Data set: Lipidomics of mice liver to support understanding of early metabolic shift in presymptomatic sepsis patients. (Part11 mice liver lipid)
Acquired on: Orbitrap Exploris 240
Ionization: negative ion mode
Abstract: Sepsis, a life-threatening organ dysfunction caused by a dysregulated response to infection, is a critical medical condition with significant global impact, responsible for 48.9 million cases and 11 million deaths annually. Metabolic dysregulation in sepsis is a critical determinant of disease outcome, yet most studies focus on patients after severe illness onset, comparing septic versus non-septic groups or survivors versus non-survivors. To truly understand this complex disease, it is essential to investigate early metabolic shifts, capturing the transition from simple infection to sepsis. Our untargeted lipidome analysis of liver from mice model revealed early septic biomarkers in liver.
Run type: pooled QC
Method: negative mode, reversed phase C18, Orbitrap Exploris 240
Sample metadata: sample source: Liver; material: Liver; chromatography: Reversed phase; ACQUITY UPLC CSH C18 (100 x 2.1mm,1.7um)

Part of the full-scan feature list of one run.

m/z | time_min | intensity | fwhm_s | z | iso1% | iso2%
899.565 | 8.35 | 4.3e5 | 8 | 1 | 56 | 20
929.132 | 8.35 | 4.3e5 | 10 | 1 | 85 | -
843.167 | 8.35 | 3.9e5 | 6 | 1 | 66 | 68
963.120 | 8.36 | 2.9e5 | 7 | 1 | 93 | 80
992.072 | 8.36 | 1.6e5 | 8 | 1 | 75 | 65
933.130 | 8.37 | 4.3e5 | 10 | 1 | 58 | -
804.105 | 8.37 | 2.0e5 | 16 | - | - | -
895.155 | 8.38 | 1.4e6 | 14 | 1 | 51 | 25
932.137 | 8.38 | 2.9e5 | 3 | - | - | -
1081.166 | 8.38 | 1.7e5 | 23 | - | - | -
812.544 | 8.40 | 1.9e5 | 10 | 1 | 66 | -
776.523 | 8.41 | 1.3e6 | 9 | 1 | 48 | 16
932.152 | 8.41 | 2.4e5 | 11 | - | - | -
727.108 | 8.42 | 6.1e5 | 9 | 1 | 69 | 55
853.134 | 8.42 | 2.3e5 | 13 | 1 | 80 | 93
817.157 | 8.44 | 1.2e6 | 10 | 1 | 80 | 63
870.481 | 8.44 | 8.8e5 | 11 | - | - | -
902.496 | 8.44 | 1.9e5 | 9 | 1 | 47 | -
607.328 | 8.44 | 1.9e5 | 72 | - | - | -
840.575 | 8.45 | 1.2e6 | 9 | 1 | 50 | 15
790.537 | 8.45 | 4.9e5 | 9 | 1 | 46 | 16
803.196 | 8.45 | 4.6e5 | 9 | 1 | 71 | 58
798.481 | 8.45 | 2.8e5 | 11 | - | - | -
1000.439 | 8.45 | 1.8e5 | 11 | 1 | 56 | 30
824.484 | 8.45 | 1.7e5 | 12 | - | - | -
938.468 | 8.46 | 5.4e5 | 11 | 1 | 50 | 19
1006.455 | 8.46 | 2.5e5 | 11 | - | - | -
838.491 | 8.46 | 2.5e5 | 11 | 1 | 52 | -
808.510 | 8.47 | 1.7e6 | 10 | 1 | 48 | 13
816.576 | 8.47 | 6.7e5 | 11 | 1 | 48 | -
876.498 | 8.47 | 4.8e5 | 10 | 1 | 48 | 19
871.484 | 8.47 | 4.5e5 | 10 | - | - | -
981.116 | 8.48 | 2.2e5 | 7 | 1 | 72 | 77
854.591 | 8.49 | 1.3e6 | 14 | 1 | 54 | 17
953.123 | 8.49 | 9.2e5 | 9 | 1 | 90 | 79
863.162 | 8.49 | 5.7e5 | 7 | 1 | 76 | 67
935.114 | 8.49 | 3.9e5 | 11 | 1 | 90 | 78
863.074 | 8.49 | 2.0e5 | 8 | 1 | 76 | 71
860.470 | 8.49 | 1.9e5 | 10 | - | - | -
1097.086 | 8.50 | 8.6e5 | 9 | 1 | 93 | 86
922.578 | 8.50 | 1.6e5 | 13 | - | - | -
772.528 | 8.51 | 4.5e5 | 11 | 1 | 55 | -
1027.160 | 8.52 | 1.8e5 | 9 | 1 | 76 | 56
1118.009 | 8.53 | 1.6e5 | 9 | 1 | 76 | 53
205.840 | 8.57 | 1.7e5 | 39 | - | - | -
372.901 | 8.61 | 2.2e5 | 44 | - | - | -
440.889 | 8.62 | 2.6e5 | 43 | - | - | -
310.931 | 8.62 | 2.1e5 | 31 | - | - | -
1023.092 | 8.63 | 3.1e5 | 15 | 1 | 85 | 82
1107.980 | 8.66 | 4.1e5 | 7 | 1 | 75 | 64
1026.076 | 8.66 | 3.9e5 | 9 | 1 | 83 | 91
1105.983 | 8.66 | 3.3e5 | 11 | 1 | 85 | -
812.581 | 8.66 | 3.2e5 | 11 | 1 | 50 | 16
221.842 | 8.66 | 2.9e5 | 42 | - | - | -
1036.094 | 8.66 | 2.6e5 | 9 | 1 | 78 | 57
207.837 | 8.66 | 2.1e5 | 38 | - | - | -
854.061 | 8.66 | 2.0e5 | 4 | 1 | 56 | 50
1018.038 | 8.66 | 1.7e5 | 9 | 1 | 58 | 51
852.063 | 8.66 | 1.7e5 | 3 | 1 | 65 | -
1007.145 | 8.68 | 7.4e5 | 12 | 1 | 88 | 74
843.167 | 8.68 | 3.5e5 | 15 | - | - | -
878.591 | 8.68 | 3.0e5 | 11 | 1 | 58 | -
832.511 | 8.68 | 2.3e5 | 12 | 1 | 51 | -
1126.209 | 8.68 | 1.9e5 | 9 | 1 | 95 | 61
937.182 | 8.68 | 1.7e5 | 9 | 1 | 79 | 82
242.943 | 8.71 | 4.3e5 | 45 | - | - | -
844.168 | 8.71 | 2.6e5 | 14 | 1 | 75 | -
801.127 | 8.71 | 2.5e5 | 11 | 1 | 79 | 66
1125.209 | 8.71 | 1.8e5 | 10 | - | - | -
567.088 | 8.71 | 1.7e5 | 11 | 1 | 50 | 37
752.523 | 8.72 | 1.8e5 | 10 | 1 | 45 | 19
833.189 | 8.75 | 2.3e5 | 10 | - | - | -
834.190 | 8.75 | 2.0e5 | 10 | 1 | 82 | 40
869.165 | 8.76 | 4.6e5 | 9 | 1 | 76 | 94
892.175 | 8.76 | 1.8e5 | 11 | - | - | -
879.195 | 8.76 | 1.8e5 | 9 | 1 | 78 | 60
288.936 | 8.77 | 2.6e5 | 48 | - | - | -
816.576 | 8.79 | 1.6e6 | 11 | 1 | 51 | 16
884.563 | 8.79 | 2.0e5 | 11 | 1 | 60 | -
219.845 | 8.82 | 4.2e5 | 43 | - | - | -
838.596 | 8.82 | 3.3e5 | 13 | 1 | 57 | 16
887.565 | 8.87 | 3.1e5 | 9 | 1 | 50 | 18
378.918 | 8.87 | 1.8e5 | 29 | - | - | -
1257.997 | 8.88 | 1.6e5 | 12 | - | - | -
929.132 | 8.90 | 2.1e5 | 10 | 1 | 80 | 92
1247.103 | 8.92 | 5.3e5 | 9 | 1 | 104 | 108
1148.124 | 8.93 | 1.7e5 | 9 | 1 | 106 | 99
1131.133 | 8.95 | 4.5e5 | 9 | 1 | 92 | 97
852.470 | 8.95 | 2.1e5 | 9 | 1 | 47 | -
1123.103 | 8.95 | 1.9e5 | 9 | 1 | 79 | -
854.591 | 8.96 | 7.6e5 | 10 | 1 | 57 | 17
1014.089 | 8.96 | 6.3e5 | 10 | 1 | 85 | 51
893.154 | 8.96 | 3.4e5 | 10 | 1 | 81 | 72
1200.121 | 8.96 | 3.0e5 | 8 | 1 | 80 | 61
494.245 | 8.96 | 2.8e5 | 33 | 1 | 23 | -
790.500 | 8.96 | 2.8e5 | 9 | 1 | 55 | -
1199.121 | 8.96 | 2.4e5 | 10 | - | - | -
1013.088 | 8.97 | 5.8e5 | 11 | - | - | -
996.081 | 8.97 | 5.2e5 | 13 | 1 | 94 | -
995.077 | 8.97 | 5.0e5 | 11 | - | - | -
